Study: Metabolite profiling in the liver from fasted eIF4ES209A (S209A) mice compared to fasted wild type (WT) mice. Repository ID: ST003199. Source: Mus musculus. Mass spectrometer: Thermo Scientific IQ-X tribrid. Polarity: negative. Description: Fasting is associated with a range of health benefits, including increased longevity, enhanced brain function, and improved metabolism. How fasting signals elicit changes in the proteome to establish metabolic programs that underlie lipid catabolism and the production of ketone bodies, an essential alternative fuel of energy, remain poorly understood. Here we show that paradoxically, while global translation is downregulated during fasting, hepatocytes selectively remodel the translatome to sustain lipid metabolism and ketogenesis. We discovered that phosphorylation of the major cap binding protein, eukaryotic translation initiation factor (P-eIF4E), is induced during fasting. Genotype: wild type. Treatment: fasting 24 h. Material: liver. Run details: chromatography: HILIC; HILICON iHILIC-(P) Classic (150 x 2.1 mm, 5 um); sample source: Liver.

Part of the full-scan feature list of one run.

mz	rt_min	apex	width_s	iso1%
116.928	12.86	6.2e5	49	-
91.022	12.88	4.6e5	6	-
89.024	13.02	2.9e5	55	-
91.022	13.22	5.0e5	27	-
93.001	13.22	2.1e5	221	-
91.022	13.33	4.8e5	6	-
224.165	13.51	2.9e5	25	14
160.949	13.51	2.8e5	5	-
116.960	13.54	1.9e6	6	2
100.986	13.56	8.6e5	14	-
91.022	13.56	4.3e5	10	-
116.960	13.59	3.4e6	21	1
72.970	13.59	5.4e5	8	-
95.986	13.59	1.7e5	23	-
160.949	13.62	1.1e6	21	2
236.861	13.65	7.2e5	16	2
198.905	13.65	6.5e5	18	2
154.915	13.65	5.0e5	18	1
72.970	13.65	4.7e5	19	-
220.887	13.67	1.6e6	14	2
276.854	13.67	4.9e5	14	2
358.799	13.67	2.0e5	14	4
398.792	13.67	1.7e5	13	3
138.941	13.70	1.2e6	18	1
204.913	13.70	1.1e6	16	2
182.931	13.70	9.3e5	18	2
260.880	13.70	7.0e5	14	2
244.906	13.70	3.8e5	13	2
342.825	13.70	3.5e5	14	4
326.852	13.70	3.0e5	13	4
178.934	13.70	2.3e5	16	-
382.818	13.70	1.9e5	13	4
162.960	13.70	1.8e5	14	-
166.957	13.72	2.4e5	18	3
144.975	13.72	2.3e5	23	2
122.968	13.75	4.3e5	18	1
100.986	13.78	1.1e6	21	1
72.970	13.86	3.7e5	8	-
224.165	13.99	3.0e5	126	-
91.022	14.10	5.0e5	25	-
89.024	14.12	2.4e5	8	-
116.960	14.15	3.3e5	8	-
89.024	14.28	2.5e5	6	-
89.024	14.33	2.3e5	6	-
116.928	14.36	3.7e5	38	-
91.022	14.51	5.2e5	49	-
89.024	14.57	2.5e5	20	-
93.001	14.59	2.2e5	159	-
116.928	14.62	3.8e5	14	-
116.929	14.75	4.3e5	5	-
91.022	15.01	4.9e5	6	-
89.024	15.27	2.4e5	9	-
116.929	15.51	4.1e5	8	-
89.024	15.72	2.4e5	14	-
89.024	15.80	2.3e5	13	-
91.022	15.88	4.8e5	6	-
116.928	15.93	4.8e5	49	-
116.929	16.06	4.5e5	8	-
89.024	16.14	2.4e5	13	-
89.024	16.22	2.2e5	8	-
116.929	16.32	3.9e5	6	-
89.024	16.40	2.3e5	6	-
116.929	16.53	4.1e5	10	-
91.022	16.59	4.6e5	16	-
91.022	17.01	4.6e5	73	-
98.025	17.06	2.8e5	202	4
89.024	17.09	2.3e5	27	-
89.024	17.88	1.7e5	6	-
76.988	17.88	1.6e5	36	-
91.022	17.91	3.2e5	6	-
